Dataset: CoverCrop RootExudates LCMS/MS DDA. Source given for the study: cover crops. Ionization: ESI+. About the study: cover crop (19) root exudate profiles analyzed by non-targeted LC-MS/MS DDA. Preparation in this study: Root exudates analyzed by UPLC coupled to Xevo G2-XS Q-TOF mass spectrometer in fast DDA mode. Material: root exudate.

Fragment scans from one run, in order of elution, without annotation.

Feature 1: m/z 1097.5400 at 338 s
581.3840 (999), 437.3449 (422), 582.3856 (245), 438.3440 (106), 353.0760 (83), 191.1814 (61), 145.0515 (49), 127.0403 (34), 1097.5487 (29), 599.3912 (28), 353.0928 (26), 111.0453 (24), 727.4380 (22), 600.4033 (21)

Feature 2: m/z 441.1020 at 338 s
399.1174 (999), 409.1003 (523), 277.0583 (301), 367.0938 (262), 381.1059 (107), 410.1074 (101), 187.0665 (85), 114.0899 (67), 400.1307 (64), 325.1264 (61), 114.0976 (57), 400.1159 (51), 296.2463 (47), 266.2141 (45)

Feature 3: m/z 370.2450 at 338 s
150.1314 (999), 135.1048 (502), 144.0987 (427), 205.1812 (423), 123.1037 (410), 108.0882 (309), 288.1973 (304), 136.1182 (303), 229.1337 (299), 202.1623 (291), 175.0795 (286), 120.0827 (282), 191.1658 (269), 260.2223 (261)

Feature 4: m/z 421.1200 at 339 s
123.0441 (999), 149.0234 (719), 229.0270 (555), 333.2063 (503), 277.0698 (263), 351.2159 (241), 404.2427 (216), 231.0386 (177), 189.0632 (176), 361.2032 (173), 317.1785 (171), 403.0400 (167), 363.2249 (160), 95.0885 (158)

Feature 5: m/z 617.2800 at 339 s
245.1655 (999), 585.2631 (976), 617.2825 (975), 585.2849 (738), 586.2814 (524), 365.1213 (319), 256.2016 (271), 596.4788 (267), 339.7025 (163), 453.1726 (159), 365.1413 (135), 349.0724 (114), 289.0396 (112), 549.7371 (112)

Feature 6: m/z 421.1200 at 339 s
149.0225 (999), 277.0720 (686), 149.0298 (603), 189.0569 (450), 240.0940 (436), 112.1152 (433), 277.1457 (433), 229.0250 (350), 247.0988 (339), 123.0445 (329), 149.0163 (307), 404.2402 (302), 207.0700 (299), 332.2326 (271)

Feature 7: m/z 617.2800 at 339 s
617.2748 (999), 585.2722 (989), 245.1684 (258), 586.2776 (243), 365.1237 (202), 557.0962 (169), 501.1733 (128), 582.9289 (122), 602.2250 (102), 287.1156 (100), 311.1809 (100), 378.6885 (100), 308.1012 (97), 439.3304 (97)

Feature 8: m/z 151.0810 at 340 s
126.0529 (999), 124.9659 (324), 121.0742 (315), 91.0578 (270), 117.0707 (270), 68.9868 (252), 119.0787 (252), 103.0611 (243), 135.0874 (243), 149.0357 (243), 107.0515 (225), 125.0359 (225), 65.0443 (216), 102.0476 (216)

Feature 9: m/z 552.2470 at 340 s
552.2501 (999), 247.1874 (919), 444.3496 (730), 401.1237 (679), 274.1110 (593), 422.0782 (524), 294.1200 (515), 184.0837 (482), 225.0851 (455), 173.0537 (433), 486.2139 (404), 464.3119 (386), 104.1044 (381), 378.1847 (378)

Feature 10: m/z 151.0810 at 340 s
126.0477 (999), 77.0444 (716), 79.0521 (647), 105.0708 (445), 74.0206 (439), 91.0581 (323), 80.0504 (312), 93.0564 (265), 90.0484 (254), 68.0569 (231), 103.0510 (231), 105.0644 (231), 109.0844 (231), 122.9686 (231)

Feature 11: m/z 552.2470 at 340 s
552.2546 (999), 311.2610 (789), 247.1823 (690), 294.1632 (402), 184.0717 (347), 274.1086 (323), 534.3167 (312), 535.3658 (288), 104.1087 (258), 445.1773 (258), 150.1002 (253), 429.7510 (253), 457.1123 (253), 341.2497 (248)

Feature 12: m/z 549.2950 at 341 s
133.0862 (999), 549.2938 (568), 144.0759 (431), 184.0720 (411), 531.3131 (367), 131.0711 (346), 337.1828 (316), 256.0880 (312), 488.3502 (282), 242.2149 (261), 188.0982 (256), 464.2362 (256), 105.1125 (243), 445.2056 (235)

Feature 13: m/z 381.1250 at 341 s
243.1174 (999), 299.1448 (630), 149.0259 (589), 243.1297 (565), 151.0494 (561), 231.1336 (561), 321.2238 (431), 364.1210 (404), 135.1726 (390), 193.0878 (390), 173.1368 (377), 299.2083 (370), 348.0917 (356), 109.0323 (335)

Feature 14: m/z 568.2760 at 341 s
294.2488 (999), 400.0857 (705), 135.0776 (642), 471.3057 (631), 550.2316 (621), 549.7419 (579), 537.9055 (568), 114.0957 (537), 159.0786 (537), 317.1278 (537), 453.2673 (537), 255.0691 (505), 554.4284 (505), 544.6822 (494)

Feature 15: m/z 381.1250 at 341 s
243.1231 (999), 363.1779 (825), 71.0627 (743), 233.1233 (627), 265.0576 (627), 121.0355 (506), 282.0956 (504), 364.1175 (488), 323.0805 (470), 127.0405 (462), 294.2338 (462), 163.1287 (454), 109.0687 (446), 167.1149 (446)

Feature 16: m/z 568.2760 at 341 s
528.2638 (999), 311.2074 (622), 299.0620 (535), 321.7628 (473), 457.2524 (456), 547.7211 (456), 142.1279 (412), 532.3090 (394), 475.7514 (386), 533.2772 (386), 259.1088 (368), 185.1401 (359), 281.2103 (359), 352.0826 (351)

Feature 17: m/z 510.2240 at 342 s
277.1803 (999), 351.2149 (386), 431.1834 (155), 278.1797 (94), 352.2263 (61), 231.1748 (57), 405.7156 (53), 432.1823 (46), 279.1799 (45), 191.1546 (44), 278.2003 (40), 369.2238 (39), 137.0573 (37), 409.1655 (36)

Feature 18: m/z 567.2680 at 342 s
567.2747 (999), 483.2312 (63), 562.4240 (56), 381.2996 (52), 378.1987 (45), 182.0873 (36), 213.1059 (33), 483.2173 (33), 275.1044 (33), 311.0455 (31), 427.1353 (31), 448.6903 (31), 494.1338 (30), 538.3020 (30)

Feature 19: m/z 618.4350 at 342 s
397.1761 (999), 133.0886 (493), 587.2769 (461), 601.3303 (460), 293.2008 (440), 424.3430 (415), 546.1840 (389), 587.2949 (383), 147.1203 (383), 447.1280 (383), 609.4680 (350), 443.2577 (318), 543.2880 (318), 395.1466 (305)

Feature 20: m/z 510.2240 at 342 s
277.1755 (999), 277.1875 (884), 351.2178 (821), 431.1882 (257), 278.1807 (256), 510.2180 (172), 320.2154 (165), 247.1504 (153), 261.1525 (145), 249.1803 (137), 296.7075 (116), 267.0724 (116), 409.3107 (104), 492.3091 (97)

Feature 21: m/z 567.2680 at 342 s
275.0552 (999), 372.9684 (931), 414.2363 (919), 414.1248 (897), 486.3328 (829), 549.2207 (636), 562.4023 (602), 435.1828 (579), 257.0890 (556), 311.2339 (534), 401.1931 (534), 461.0670 (534), 333.1296 (500), 485.2155 (488)

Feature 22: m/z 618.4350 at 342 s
587.2903 (999), 609.9460 (476), 475.0121 (382), 438.1217 (324), 519.1951 (303), 502.1803 (293), 547.7451 (267), 600.1721 (225), 410.1920 (204), 538.1357 (204), 335.1293 (194), 383.1585 (194), 537.1572 (194), 587.3699 (194)

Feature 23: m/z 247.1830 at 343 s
148.1129 (999), 120.0815 (484), 165.1405 (220), 218.0981 (94), 232.1163 (85), 149.1147 (76), 108.0831 (51), 121.0844 (42), 149.1227 (42), 136.1133 (38), 132.0817 (36), 145.1050 (32), 124.0875 (32), 236.0838 (30)

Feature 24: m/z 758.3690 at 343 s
758.3768 (999), 726.3484 (230), 727.3699 (65), 727.3401 (65), 740.3701 (57), 247.1868 (32), 714.3865 (30), 604.2932 (30), 598.1707 (24), 741.3622 (24), 603.3254 (24), 476.1630 (23), 609.5770 (22), 622.3568 (21)

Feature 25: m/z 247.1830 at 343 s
148.1125 (999), 120.0812 (618), 165.1380 (204), 120.0879 (181), 218.0952 (149), 136.1147 (101), 149.1170 (99), 232.1099 (72), 218.1030 (69), 145.1054 (46), 79.0529 (45), 91.0514 (43), 205.0902 (43), 124.0868 (42)

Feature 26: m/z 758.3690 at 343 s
758.3761 (999), 726.3486 (234), 726.3848 (73), 247.1899 (45), 247.1764 (45), 682.3595 (38), 735.8297 (36), 740.3368 (31), 717.5045 (30), 727.3616 (30), 457.2157 (29), 109.1088 (28), 727.3069 (28), 708.3281 (27)

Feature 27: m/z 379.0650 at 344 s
234.0428 (999), 219.0172 (384), 321.1786 (144), 362.2202 (131), 235.0453 (128), 193.0881 (119), 362.2013 (118), 262.0363 (117), 335.0681 (95), 130.0725 (92), 302.1680 (81), 247.1857 (81), 119.0840 (80), 126.1300 (77)

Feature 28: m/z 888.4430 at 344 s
888.4417 (999), 856.4193 (510), 857.4229 (204), 871.4139 (46), 871.1406 (45), 634.2681 (37), 421.2433 (31), 796.3055 (30), 639.2941 (27), 775.8660 (27), 543.0641 (25), 768.0170 (24), 757.3487 (23), 654.2947 (23)

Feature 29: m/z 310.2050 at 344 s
264.2354 (999), 93.0699 (300), 79.0610 (247), 265.1497 (237), 123.0897 (180), 117.0697 (178), 118.0641 (175), 109.1009 (173), 175.1125 (173), 147.1187 (160), 225.0637 (149), 119.0868 (141), 109.0704 (135), 131.0882 (131)

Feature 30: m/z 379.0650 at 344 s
234.0459 (999), 234.0382 (511), 231.1389 (259), 336.1709 (241), 321.1622 (235), 219.0207 (226), 252.1384 (166), 291.1933 (166), 194.0868 (150), 193.0854 (138), 233.1280 (136), 246.1848 (134), 219.0088 (133), 191.0359 (130)
